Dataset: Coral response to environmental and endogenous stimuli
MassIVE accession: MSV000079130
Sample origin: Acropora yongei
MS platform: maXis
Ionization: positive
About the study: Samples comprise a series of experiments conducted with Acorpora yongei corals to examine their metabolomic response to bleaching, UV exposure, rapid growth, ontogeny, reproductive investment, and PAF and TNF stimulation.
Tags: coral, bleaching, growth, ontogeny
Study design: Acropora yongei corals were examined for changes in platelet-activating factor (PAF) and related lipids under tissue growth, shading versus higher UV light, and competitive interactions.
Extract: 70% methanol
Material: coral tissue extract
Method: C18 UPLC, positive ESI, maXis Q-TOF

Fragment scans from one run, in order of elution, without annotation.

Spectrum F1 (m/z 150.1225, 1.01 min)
135.1030:999 / 134.0959:398 / 120.0811:232 / 121.0889:201 / 105.0540:105 / 136.1071:105 / 97.9848:101 / 106.0763:101 / 119.0716:100 / 67.9726:52

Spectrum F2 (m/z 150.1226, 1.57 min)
135.1030:999 / 134.0951:601 / 120.0827:232 / 136.9897:143 / 93.0714:140 / 107.0727:131 / 106.0670:126 / 134.9684:117 / 91.0497:115 / 134.9476:112 / 148.1146:105 / 131.0005:98 / 124.0766:94 / 121.0822:91 / 139.0401:91 / 136.1084:89 / 122.1005:84 / 136.0294:37

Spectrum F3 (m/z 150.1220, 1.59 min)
135.1036:999 / 134.0967:478 / 136.1075:293 / 107.0767:185 / 134.9410:162 / 124.9692:157 / 94.0592:141 / 131.0596:141 / 95.0733:139 / 138.9368:136 / 133.9552:134 / 116.9291:131 / 118.0703:131 / 121.0804:121 / 120.0814:118 / 138.0936:108 / 137.1014:103 / 122.0915:49

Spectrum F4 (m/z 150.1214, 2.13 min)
135.1039:999 / 134.0953:378 / 120.0797:358 / 121.0822:172 / 118.0661:151 / 136.1049:149 / 108.0759:140 / 134.9384:137 / 115.0538:131 / 120.1053:128 / 106.0640:126 / 90.9794:112 / 105.0519:105 / 148.1150:105 / 121.9400:103 / 133.0838:71 / 121.8917:39

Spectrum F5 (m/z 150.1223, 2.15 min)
135.1026:999 / 134.0965:550 / 120.0826:323 / 98.9781:241 / 106.0045:221 / 136.1087:207 / 133.0838:200 / 145.0645:160 / 106.0639:92 / 115.0004:54 / 137.9698:54

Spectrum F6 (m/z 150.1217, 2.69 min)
135.1041:999 / 134.0954:538 / 136.1057:257 / 120.0806:204 / 107.0719:174 / 135.0062:98 / 106.0648:95 / 118.0639:95 / 93.0698:93 / 108.0758:88 / 121.0866:85 / 119.0715:80 / 94.0694:71 / 148.1101:53 / 108.9839:50 / 120.8414:33 / 135.9528:33

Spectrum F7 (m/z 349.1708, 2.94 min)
184.0833:999 / 136.0783:758 / 199.0568:713 / 234.9326:692 / 126.0485:681 / 237.0451:681 / 98.9822:670 / 276.8601:626 / 227.0115:604 / 125.0095:516 / 290.0507:505 / 276.9131:494 / 212.1070:483 / 228.9979:483 / 308.8589:450 / 113.0032:439 / 114.9515:439 / 271.9743:428

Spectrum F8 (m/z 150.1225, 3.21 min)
135.1044:999 / 134.0956:416 / 136.1082:205 / 120.0801:176 / 119.0762:71 / 99.9349:67 / 148.1096:63 / 106.0642:58 / 107.0719:53 / 123.1011:36 / 132.0804:21

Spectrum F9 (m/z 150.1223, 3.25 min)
135.1038:999 / 134.0972:454 / 120.0802:435 / 136.1056:163 / 107.0709:151 / 108.0789:122 / 116.9304:86 / 94.9842:76 / 134.1305:76 / 122.0741:72 / 94.0671:70 / 121.0825:70 / 107.0851:69 / 106.0640:67 / 109.9814:65 / 119.0738:65 / 105.0703:61 / 104.0081:56

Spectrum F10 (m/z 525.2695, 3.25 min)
169.0114:999 / 299.1088:933 / 325.8859:776 / 239.1055:697 / 295.1021:657 / 312.9820:657 / 368.8970:657 / 117.0864:644 / 360.8796:644 / 366.0053:644 / 129.0557:631 / 284.9047:631 / 288.9365:631 / 484.1776:631 / 356.2106:618 / 373.1828:618 / 374.1331:618 / 404.9533:618

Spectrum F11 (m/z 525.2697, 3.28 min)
189.0524:999 / 284.1027:922 / 127.0785:845 / 298.9680:845 / 355.9969:820 / 271.0858:781 / 286.1493:781 / 267.1452:756 / 283.9887:756 / 396.0246:743 / 188.0549:717 / 203.0867:717 / 250.1111:717 / 244.1232:692 / 338.3805:692 / 413.0718:692 / 173.0220:679 / 197.0823:679

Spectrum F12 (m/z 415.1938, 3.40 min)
219.0990:999 / 237.1075:279 / 220.1035:249 / 238.1129:142 / 238.0730:96 / 261.0619:94 / 117.0931:85 / 110.9794:83 / 187.0983:83 / 214.9339:81 / 240.0824:80 / 225.0669:78 / 291.2011:78 / 348.7646:78 / 253.1165:76 / 286.0350:76 / 322.9829:76 / 265.0968:74

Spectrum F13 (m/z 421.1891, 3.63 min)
349.1817:999 / 331.1645:865 / 349.0913:611 / 251.0371:552 / 351.2006:507 / 206.0525:500 / 123.0436:492 / 250.9331:470 / 333.1582:470 / 350.1928:462 / 125.0629:455 / 177.0132:425 / 184.0725:417 / 336.9175:417 / 115.0710:410 / 101.9583:402 / 204.1600:402 / 405.1938:395

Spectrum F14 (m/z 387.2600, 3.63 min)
205.1304:999 / 178.1199:208 / 206.1261:126 / 245.0724:111 / 267.0800:96 / 206.1474:90 / 137.0947:89 / 247.1204:87 / 98.9723:86 / 132.9278:86 / 213.0920:85 / 207.1424:83 / 243.0112:83 / 127.0358:82 / 285.1131:82 / 172.9748:80 / 193.0795:78 / 276.9561:75

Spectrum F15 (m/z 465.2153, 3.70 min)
393.2125:999 / 375.1962:673 / 203.0670:432 / 293.0585:382 / 259.0145:376 / 261.0749:376 / 161.0460:370 / 91.0575:358 / 267.0577:352 / 115.0755:346 / 377.1811:339 / 439.8236:339 / 364.2416:327 / 189.9759:321 / 251.1195:321 / 211.0912:315 / 269.0648:315 / 310.9194:308

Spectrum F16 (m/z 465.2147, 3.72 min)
393.2042:999 / 394.2164:658 / 261.0229:545 / 209.0169:522 / 292.1932:507 / 361.4394:500 / 267.9229:469 / 354.9797:469 / 375.1979:469 / 224.9830:462 / 419.0713:462 / 235.0942:446 / 239.0638:446 / 125.0584:439 / 318.9534:439 / 106.0435:431 / 285.0627:431 / 387.0224:409

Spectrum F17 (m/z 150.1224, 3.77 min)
135.1041:999 / 134.0954:502 / 120.0812:392 / 136.1065:200 / 122.0984:179 / 106.0629:121 / 107.0703:93 / 108.0832:71 / 93.0719:70 / 121.0820:68 / 105.0561:65 / 137.1087:64 / 123.0988:62 / 128.0585:62 / 92.0495:61 / 111.0129:59 / 94.0787:58 / 121.0452:58

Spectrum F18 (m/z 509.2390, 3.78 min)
361.9241:999 / 219.0643:970 / 337.0674:970 / 140.9595:956 / 410.1525:956 / 419.2289:927 / 309.9442:899 / 339.1387:885 / 250.0512:870 / 225.0040:856 / 419.1327:813 / 124.9895:799 / 279.8718:799 / 263.1237:785 / 281.1484:785 / 104.1097:771 / 387.2654:771 / 259.0494:742

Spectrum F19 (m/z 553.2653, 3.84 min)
259.1613:999 / 419.2586:865 / 249.0858:841 / 149.0570:828 / 268.0532:816 / 324.0204:816 / 165.9209:792 / 478.1924:792 / 265.1060:768 / 349.0539:768 / 382.0271:768 / 259.0314:707 / 325.1103:658 / 428.0409:658 / 93.0545:633 / 481.2568:609 / 313.0876:597 / 238.1647:585

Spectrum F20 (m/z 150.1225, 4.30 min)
135.1039:999 / 134.0963:560 / 120.0800:182 / 136.1071:139 / 106.0668:66 / 121.0891:60 / 148.1056:40 / 95.0693:38 / 91.0612:37 / 137.1555:36 / 96.0775:35 / 103.0561:35 / 105.0562:35 / 77.0271:32 / 117.0694:31 / 135.1306:31 / 123.0746:30 / 93.0566:30

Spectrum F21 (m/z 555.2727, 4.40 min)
289.1408:999 / 290.1422:195 / 365.2287:143 / 302.9897:83 / 151.1090:81 / 348.2510:79 / 229.1174:77 / 445.2522:77 / 291.1505:76 / 355.0881:76 / 191.1007:71 / 299.9558:70 / 305.1065:70 / 388.8486:70 / 457.8288:70 / 377.1645:69 / 349.2173:68 / 145.0477:67

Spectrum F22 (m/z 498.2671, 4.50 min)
184.0719:999 / 104.1060:501 / 187.0788:205 / 355.1293:170 / 114.0527:162 / 460.8145:162 / 480.2680:162 / 342.9198:159 / 372.1414:154 / 118.9217:151 / 291.1087:148 / 309.1348:143 / 333.2086:143 / 399.1389:143 / 274.0555:140 / 105.1110:137 / 107.9651:137 / 203.1061:137

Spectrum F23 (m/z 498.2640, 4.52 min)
184.0719:999 / 104.1053:354 / 221.0333:238 / 480.2737:220 / 157.0476:202 / 306.0637:202 / 181.0447:183 / 243.0391:183 / 349.1471:183 / 333.9469:180 / 139.0708:177 / 145.0983:177 / 239.0717:177 / 186.0732:171 / 231.0503:171 / 97.0631:162 / 299.1020:159 / 385.2001:159

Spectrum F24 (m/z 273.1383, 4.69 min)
244.1312:999 / 107.0858:867 / 253.1366:570 / 235.1243:378 / 226.1174:326 / 147.1163:275 / 222.1338:271 / 216.0979:244 / 231.1419:239 / 113.9844:235 / 197.1105:211 / 271.1870:194 / 255.1351:189 / 221.1133:187 / 219.1095:184 / 251.0876:184

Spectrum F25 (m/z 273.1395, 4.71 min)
244.1298:999 / 235.1213:679 / 113.9826:616 / 150.0062:581 / 217.1156:424 / 198.0835:418 / 208.0972:412 / 225.7508:412 / 140.9168:407 / 235.2254:401 / 165.0479:389 / 204.1173:389 / 214.1377:389 / 147.0296:383 / 214.1086:378 / 149.0539:372 / 206.9676:372 / 136.0063:366

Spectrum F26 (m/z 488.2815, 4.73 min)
413.2760:999 / 452.2845:790 / 471.2917:677 / 345.9412:625 / 413.2501:564 / 409.2939:556 / 311.2169:547 / 243.1381:539 / 261.0741:521 / 180.0151:512 / 287.1226:512 / 407.0543:495 / 470.3260:495 / 253.1223:486 / 431.2914:486 / 183.1177:478 / 444.2493:478 / 283.1638:469

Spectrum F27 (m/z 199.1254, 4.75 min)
125.0580:999 / 135.0815:778 / 111.0456:473 / 97.0651:382 / 107.0874:328 / 105.0716:300 / 107.0482:291 / 129.0723:221 / 91.0544:207 / 121.0647:187 / 110.9768:184 / 134.1052:184 / 126.0642:181 / 156.9603:167 / 174.9847:167 / 131.0804:164 / 147.0731:164 / 113.0603:159

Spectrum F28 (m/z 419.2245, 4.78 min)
221.1139:999 / 401.1861:216 / 222.1297:204 / 333.1694:195 / 123.0437:183 / 187.0656:177 / 222.1102:177 / 259.9247:174 / 277.1386:174 / 223.0293:171 / 307.1931:168 / 191.1021:165 / 316.8638:165 / 165.1274:159 / 214.9163:159 / 119.0491:156 / 135.1213:156 / 399.0563:156

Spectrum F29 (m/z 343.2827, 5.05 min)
240.2308:999 / 241.2343:268 / 197.1014:174 / 123.0412:162 / 242.9301:162 / 309.0298:159 / 327.8644:152 / 153.0675:149 / 187.1468:147 / 117.0755:144 / 109.0993:142 / 123.1140:142 / 123.0787:137 / 155.0783:134 / 232.8746:134 / 245.0377:134 / 110.1045:129 / 164.9889:124

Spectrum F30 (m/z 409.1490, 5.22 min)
289.0974:999 / 211.0877:676 / 121.0625:599 / 349.1951:599 / 251.9174:590 / 292.9078:590 / 175.1039:571 / 290.1058:542 / 263.1201:533 / 285.1061:533 / 135.1187:523 / 181.0898:523 / 206.9331:495 / 239.0530:495 / 252.9418:495 / 291.1223:495 / 162.9198:485 / 180.0658:485

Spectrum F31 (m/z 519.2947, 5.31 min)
247.1049:999 / 239.0934:986 / 145.0504:907 / 285.1436:854 / 366.2075:854 / 291.2009:802 / 159.1170:749 / 413.1729:736 / 248.1227:723 / 418.2654:710 / 243.1013:670 / 261.1228:670 / 396.7933:670 / 498.8082:670 / 124.0546:657 / 517.2888:657 / 403.2534:644 / 154.9969:631

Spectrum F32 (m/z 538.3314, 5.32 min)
184.0725:999 / 104.1070:276 / 171.1380:258 / 479.2052:212 / 316.1343:192 / 291.1975:182 / 376.1610:167 / 142.0817:157 / 325.1681:157 / 119.0804:154 / 125.0007:152 / 135.0079:152 / 422.0020:152 / 235.1219:149 / 167.0690:144 / 105.0683:142 / 185.0919:139 / 373.1410:137

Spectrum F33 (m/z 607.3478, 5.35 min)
279.0567:999 / 267.0964:938 / 446.4801:892 / 196.1028:876 / 355.1600:861 / 217.9377:830 / 555.2021:830 / 146.0853:815 / 237.0728:815 / 535.3132:815 / 111.0779:799 / 318.9004:799 / 336.2933:799 / 198.9586:784 / 436.0457:768 / 459.2146:768 / 461.2768:768 / 320.7867:753

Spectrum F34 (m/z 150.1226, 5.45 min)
135.1040:999 / 134.0959:568 / 120.0793:182 / 136.1080:135 / 107.0720:53 / 91.0554:48 / 106.0644:46 / 121.0866:46 / 119.0671:43 / 118.0673:31 / 106.0046:26 / 108.0792:26 / 93.0680:25 / 122.0960:25 / 104.0102:24 / 137.1156:24 / 121.1064:24 / 94.0652:23

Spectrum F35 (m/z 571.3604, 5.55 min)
510.2568:999 / 183.0993:985 / 387.2307:971 / 163.1185:842 / 561.7731:828 / 567.2628:828 / 193.1158:814 / 353.2128:814 / 568.3672:814 / 556.2818:785 / 251.1258:771 / 568.8898:757 / 267.1357:714 / 215.1207:699 / 349.9849:699 / 203.1068:685 / 431.8755:685 / 483.1064:685

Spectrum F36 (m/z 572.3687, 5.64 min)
569.3807:999 / 569.8910:743 / 570.3864:655 / 570.3412:491 / 479.1899:355 / 128.0495:349 / 220.0551:333 / 348.8386:322 / 179.0287:317 / 153.1737:311 / 237.0360:306 / 450.8176:300 / 209.0746:289 / 319.0993:289 / 387.2262:289 / 491.7040:289 / 338.7026:284 / 396.9637:284

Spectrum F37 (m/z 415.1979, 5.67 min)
119.0841:999 / 120.0899:195 / 160.0443:173 / 155.0684:171 / 140.9166:156 / 160.1249:156 / 224.0552:146 / 301.2289:146 / 107.9661:144 / 357.0482:144 / 133.0975:136 / 135.0788:136 / 153.1290:136 / 231.0983:136 / 147.1187:134 / 227.0561:129 / 115.0537:124 / 381.2723:124

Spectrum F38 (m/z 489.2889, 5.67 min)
97.0648:999 / 97.1001:985 / 386.0984:956 / 257.1082:928 / 184.0721:857 / 145.1004:842 / 424.1295:842 / 487.2516:828 / 231.0408:814 / 169.0784:799 / 276.8927:799 / 226.0675:771 / 119.0888:757 / 357.8760:757 / 270.0899:742 / 337.1581:742 / 131.0892:728 / 227.0711:728

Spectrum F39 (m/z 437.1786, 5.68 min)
392.2697:999 / 215.0146:858 / 265.1054:845 / 129.9976:833 / 183.1362:820 / 207.1389:807 / 151.1088:794 / 166.0256:794 / 125.0625:781 / 335.2455:769 / 205.0761:756 / 223.9328:743 / 126.0303:730 / 236.0924:730 / 308.8684:730 / 226.1271:704 / 255.0442:704 / 147.1185:691

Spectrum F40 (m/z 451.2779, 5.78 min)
326.2693:999 / 280.2691:296 / 327.2699:175 / 374.4027:137 / 188.1612:132 / 283.1339:130 / 245.9642:128 / 371.2402:126 / 281.1516:122 / 230.1708:120 / 279.1596:116 / 337.2061:116 / 349.1545:116 / 137.0527:114 / 174.9908:112 / 179.1005:109 / 126.0332:107 / 277.1913:107

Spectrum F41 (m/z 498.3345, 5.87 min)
326.3064:999 / 104.1062:623 / 327.3115:290 / 184.0699:278 / 125.0003:242 / 212.9101:200 / 210.9198:186 / 293.1799:186 / 240.0907:181 / 319.3367:181 / 353.1328:181 / 323.2177:175 / 135.1139:173 / 267.1866:170 / 496.3054:167 / 128.0739:153 / 156.0388:153 / 185.0697:150

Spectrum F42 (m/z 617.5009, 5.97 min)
320.2562:999 / 321.2592:209 / 318.2391:190 / 322.2657:143 / 324.2744:96 / 601.3260:96 / 255.1644:93 / 195.0615:92 / 226.1484:92 / 474.8512:86 / 184.0689:85 / 220.9295:83 / 105.1110:80 / 161.1313:79 / 182.1279:79 / 251.1093:79 / 214.0851:77 / 324.7979:77

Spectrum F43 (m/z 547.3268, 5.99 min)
184.0743:999 / 187.0296:999 / 189.0847:985 / 372.7484:971 / 221.1276:916 / 232.0310:916 / 431.2619:916 / 237.0599:889 / 186.0837:862 / 403.1891:862 / 197.0789:848 / 330.0878:848 / 349.1649:848 / 330.1963:821 / 479.2933:794 / 104.1054:780 / 223.9033:766 / 335.1875:766

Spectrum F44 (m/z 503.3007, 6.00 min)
361.2711:999 / 107.0890:629 / 184.0713:548 / 368.3232:516 / 129.0555:500 / 196.0104:500 / 228.8980:500 / 211.0268:475 / 394.9786:475 / 455.2770:467 / 306.0421:459 / 163.0416:451 / 330.2253:451 / 143.0841:443 / 418.2195:443 / 347.1041:435 / 98.0555:419 / 249.0822:419

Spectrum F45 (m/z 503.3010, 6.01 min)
263.1977:999 / 380.2477:999 / 165.0914:969 / 322.2102:969 / 91.0535:939 / 275.0417:939 / 179.1138:924 / 456.2848:909 / 499.4213:880 / 347.1788:865 / 373.1021:865 / 123.0435:850 / 335.1079:850 / 129.9821:820 / 251.0496:820 / 252.2303:820 / 361.2729:820 / 459.2313:805

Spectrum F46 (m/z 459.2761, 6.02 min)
184.0683:999 / 311.1985:880 / 173.0952:821 / 327.2346:669 / 255.1383:635 / 175.1040:593 / 282.1301:593 / 105.0723:584 / 259.1709:584 / 143.0844:576 / 85.9873:559 / 95.0851:559 / 381.3117:559 / 265.1676:550 / 185.9836:542 / 397.2807:542 / 109.0630:533 / 111.1281:525

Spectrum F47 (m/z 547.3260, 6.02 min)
360.0597:999 / 460.2554:876 / 179.0659:849 / 351.2288:849 / 545.3309:849 / 109.0671:808 / 234.9020:780 / 343.1344:780 / 424.1260:780 / 191.0770:767 / 300.2664:767 / 481.3325:767 / 486.2600:767 / 345.1460:753 / 240.1190:712 / 159.1143:698 / 184.0743:684 / 469.2735:684

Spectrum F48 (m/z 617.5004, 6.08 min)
320.2532:999 / 321.2576:216 / 318.2325:144 / 321.1998:119 / 412.3312:95 / 523.2435:94 / 184.0708:89 / 318.0972:89 / 534.2216:88 / 207.1021:85 / 463.1629:80 / 481.3482:80 / 132.1030:79 / 429.2355:79 / 457.7267:79 / 278.1760:77 / 464.1614:77 / 113.0559:76

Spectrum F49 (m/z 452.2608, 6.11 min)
311.2553:999 / 313.2715:374 / 312.2656:340 / 282.2788:298 / 184.0707:223 / 209.1262:180 / 280.2625:162 / 227.1451:147 / 237.2166:147 / 205.0908:145 / 354.2262:134 / 131.0848:128 / 105.0682:125 / 163.0698:123 / 407.2190:123 / 363.1704:119 / 390.1842:119 / 119.0824:117

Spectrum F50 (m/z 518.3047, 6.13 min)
146.9814:999 / 313.2723:619 / 459.2431:305 / 314.2728:155 / 460.2480:139 / 335.2522:103 / 239.2379:71 / 320.2497:62 / 147.9892:60 / 153.0529:55 / 195.1006:55 / 123.1164:53 / 164.9955:50 / 357.2067:50 / 406.2319:50 / 403.9687:50 / 179.1777:49 / 446.3199:49

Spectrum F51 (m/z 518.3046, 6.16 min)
313.2723:999 / 146.9816:982 / 459.2476:480 / 240.0976:286 / 123.0437:260 / 255.1086:256 / 132.9899:230 / 379.1350:227 / 314.2747:220 / 177.0239:217 / 252.1484:217 / 289.1516:217 / 320.2431:210 / 104.1046:207 / 270.1559:207 / 355.2238:207 / 259.0334:204 / 332.1928:197

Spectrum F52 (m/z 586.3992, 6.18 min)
320.2552:999 / 318.2371:159 / 289.1521:136 / 321.2595:121 / 319.2390:61 / 184.0726:36 / 322.2568:33 / 317.1628:28 / 321.3236:26 / 441.4565:26 / 471.3027:25 / 123.0834:24 / 179.1379:24 / 256.1460:23 / 267.7375:23 / 325.1178:23 / 499.3017:23 / 321.2122:23

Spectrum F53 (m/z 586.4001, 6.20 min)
320.2550:999 / 318.2402:733 / 321.2586:632 / 104.1072:430 / 459.2498:388 / 518.3173:311 / 290.1558:306 / 289.1557:295 / 319.2416:242 / 460.2421:231 / 330.7325:226 / 519.3184:207 / 415.6806:191 / 394.7502:170 / 98.0301:165 / 255.1086:157 / 133.0863:154 / 509.2945:146

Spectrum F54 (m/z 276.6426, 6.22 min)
112.9920:999 / 184.0724:820 / 104.1076:454 / 152.9448:390 / 136.9327:342 / 139.0240:290 / 131.0018:275 / 137.0040:271 / 158.0390:267 / 163.0167:263 / 167.0485:263 / 204.0977:259 / 222.0140:251 / 154.9424:247 / 161.8297:247 / 150.0373:243 / 224.1036:243 / 132.0072:239

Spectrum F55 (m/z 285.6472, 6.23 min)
184.0729:999 / 162.9478:376 / 104.1073:324 / 112.9920:311 / 210.9704:306 / 130.9981:295 / 254.9903:236 / 192.9588:230 / 273.0019:229 / 158.0382:227 / 167.0397:177 / 236.9816:164 / 198.9662:159 / 154.9456:157 / 136.9336:151 / 134.0224:133 / 156.8483:129 / 181.9619:123

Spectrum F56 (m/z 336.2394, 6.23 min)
220.1298:999 / 221.1329:202 / 222.1342:112 / 137.0786:107 / 184.0694:103 / 108.0430:101 / 150.0666:101 / 130.0663:93 / 138.9653:93 / 304.2215:93 / 273.0127:89 / 97.1044:87 / 155.1010:83 / 185.0785:81 / 314.2583:78 / 107.0482:77 / 104.1065:75 / 123.0835:75

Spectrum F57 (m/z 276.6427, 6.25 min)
184.0736:999 / 112.9911:716 / 207.9999:325 / 162.9467:309 / 167.0356:229 / 158.0356:226 / 224.1125:223 / 255.9996:220 / 106.9082:216 / 124.9979:204 / 104.1089:197 / 149.0134:194 / 139.0357:185 / 133.1024:181 / 154.9399:181 / 180.9547:178 / 240.0936:178 / 161.0038:175

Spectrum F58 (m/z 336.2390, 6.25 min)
220.1292:999 / 221.1339:331 / 192.9580:156 / 162.9481:148 / 209.1208:102 / 184.0699:101 / 171.1294:92 / 219.1145:90 / 150.0324:88 / 136.9271:83 / 252.0379:78 / 318.2363:78 / 222.1342:76 / 112.9906:74 / 104.1068:72 / 151.0164:72 / 136.0413:70 / 95.0891:68

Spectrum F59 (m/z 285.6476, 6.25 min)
184.0724:999 / 112.9899:836 / 210.9695:631 / 104.1054:597 / 167.0467:532 / 158.0369:391 / 236.9871:376 / 224.0966:350 / 254.9909:342 / 130.9996:338 / 162.9454:319 / 262.9333:315 / 149.0371:300 / 265.1874:251 / 190.1019:247 / 277.1253:239 / 154.9367:235 / 245.1505:235

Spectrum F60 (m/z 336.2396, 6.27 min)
220.1311:999 / 108.0422:258 / 292.8808:193 / 147.0200:183 / 295.2766:183 / 161.0204:177 / 180.1073:164 / 149.0928:154 / 267.1190:151 / 163.1080:146 / 119.9593:143 / 142.0412:143 / 216.9251:143 / 276.1519:141 / 236.9899:136 / 164.0982:133 / 319.1170:133 / 126.0061:130

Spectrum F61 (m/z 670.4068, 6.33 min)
184.0719:999 / 104.1069:737 / 445.2698:427 / 504.3384:377 / 482.3530:272 / 505.3505:249 / 125.1318:173 / 493.3423:171 / 502.3341:162 / 318.2358:157 / 249.2554:150 / 471.8078:150 / 520.3004:146 / 132.0985:144 / 313.2849:139 / 238.0848:137 / 331.0291:137 / 501.2597:123

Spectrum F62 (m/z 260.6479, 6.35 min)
104.1064:999 / 184.0722:756 / 192.9566:453 / 210.9677:368 / 162.9466:285 / 112.9900:281 / 180.9551:255 / 118.9194:244 / 136.9296:197 / 258.0352:186 / 228.9765:170 / 198.9637:155 / 254.9922:146 / 185.0770:140 / 236.9821:119 / 130.0271:100 / 154.9397:100 / 172.9528:97

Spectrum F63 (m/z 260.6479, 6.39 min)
184.0722:999 / 104.1069:870 / 192.9609:590 / 210.9708:501 / 112.9882:420 / 136.9302:420 / 162.9459:398 / 180.9570:350 / 101.0620:339 / 154.9433:335 / 125.0006:328 / 226.0141:324 / 240.0252:317 / 131.0006:313 / 107.9746:295 / 127.0739:291 / 139.0315:280 / 134.9501:251

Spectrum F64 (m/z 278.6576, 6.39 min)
184.0710:999 / 104.1053:715 / 254.9909:517 / 228.9823:485 / 172.9502:375 / 192.9558:356 / 136.9325:323 / 210.9704:314 / 198.9679:288 / 236.9826:265 / 162.9440:252 / 133.1069:246 / 240.0322:239 / 166.0902:230 / 139.0262:220 / 149.0296:220 / 154.9382:213 / 131.0010:210

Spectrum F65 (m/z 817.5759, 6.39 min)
504.3448:999 / 505.3436:465 / 184.0766:264 / 104.1091:255 / 482.3569:244 / 445.2617:173 / 568.3526:160 / 674.3683:142 / 343.1857:140 / 380.1624:140 / 419.7398:133 / 206.1211:129 / 643.0295:129 / 538.3840:126 / 289.1497:124 / 502.3254:122 / 314.0851:120 / 757.4936:120

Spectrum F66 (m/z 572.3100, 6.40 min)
445.2697:999 / 504.3409:749 / 446.2714:534 / 104.1080:473 / 505.3344:375 / 184.0716:306 / 368.1675:213 / 389.3045:194 / 105.1111:181 / 342.6881:181 / 125.0584:178 / 322.6657:175 / 392.2472:167 / 314.8404:162 / 255.1149:157 / 289.1362:157 / 523.2806:157 / 570.8082:157

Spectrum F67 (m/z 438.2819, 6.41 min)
266.2836:999 / 267.2868:286 / 211.1488:194 / 287.1197:194 / 285.2982:165 / 364.2617:151 / 273.1409:141 / 184.0733:135 / 107.9685:129 / 350.0479:127 / 233.0544:123 / 301.0742:121 / 423.1623:120 / 281.1852:116 / 362.2537:114 / 198.1426:112 / 166.0570:110 / 201.1599:110

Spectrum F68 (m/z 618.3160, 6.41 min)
559.2635:999 / 435.2688:851 / 560.2631:518 / 561.2732:382 / 146.9830:286 / 184.0715:221 / 318.2475:217 / 104.1071:205 / 313.2712:201 / 309.0352:181 / 436.2768:164 / 441.2323:162 / 147.9966:152 / 298.9061:146 / 461.2598:140 / 456.1493:138 / 322.6788:134 / 348.2592:130

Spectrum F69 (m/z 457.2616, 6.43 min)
184.0727:999 / 417.2385:724 / 442.3000:414 / 125.0941:354 / 455.2740:345 / 207.1196:340 / 158.9915:310 / 214.0855:310 / 237.1188:310 / 217.1862:300 / 246.9986:300 / 281.1484:300 / 108.0905:295 / 199.0849:280 / 314.9641:280 / 240.0606:275 / 280.2315:275 / 313.1503:275

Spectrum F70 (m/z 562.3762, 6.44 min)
184.0710:999 / 147.0139:979 / 104.1067:914 / 472.3677:559 / 329.2793:473 / 520.0535:467 / 380.1432:460 / 504.3543:460 / 393.1663:447 / 138.0308:440 / 255.0482:440 / 364.6857:440 / 105.1082:434 / 181.0862:434 / 497.2936:388 / 281.0383:381 / 355.2050:381 / 134.1048:375

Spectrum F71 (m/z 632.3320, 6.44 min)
449.2892:999 / 573.2784:855 / 450.2801:396 / 318.2389:307 / 575.2894:252 / 574.2904:227 / 504.3361:197 / 613.9742:147 / 309.0584:137 / 486.2042:137 / 272.0532:135 / 364.2563:135 / 459.2317:135 / 265.1646:131 / 576.2513:131 / 146.9868:128 / 147.0176:126 / 165.0276:126

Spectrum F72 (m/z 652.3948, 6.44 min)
184.0720:999 / 185.0806:147 / 649.3586:118 / 437.2113:111 / 649.4103:109 / 104.1036:78 / 142.0745:70 / 314.0641:70 / 326.1341:70 / 86.0963:68 / 158.9664:68 / 203.0668:68 / 381.0712:68 / 650.4100:67 / 294.1220:65 / 503.1958:65 / 533.9879:63 / 545.2030:63

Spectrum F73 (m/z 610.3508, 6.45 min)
184.0739:999 / 185.0816:132 / 574.2699:85 / 318.2391:84 / 485.2161:75 / 353.6685:74 / 184.0400:73 / 333.1327:72 / 233.0937:69 / 343.2187:67 / 226.9485:66 / 412.2386:63 / 480.0657:63 / 221.1516:61 / 479.2986:61 / 324.9094:60 / 393.3002:60 / 399.2069:59

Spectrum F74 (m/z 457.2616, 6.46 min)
104.1035:999 / 314.0815:905 / 353.2457:853 / 269.1785:708 / 302.1903:697 / 123.1208:676 / 201.1286:676 / 283.1673:656 / 455.3005:635 / 132.0962:624 / 146.1020:624 / 167.0148:624 / 173.0926:624 / 206.1667:624 / 171.1240:614 / 197.1292:614 / 215.1787:614 / 299.1570:614
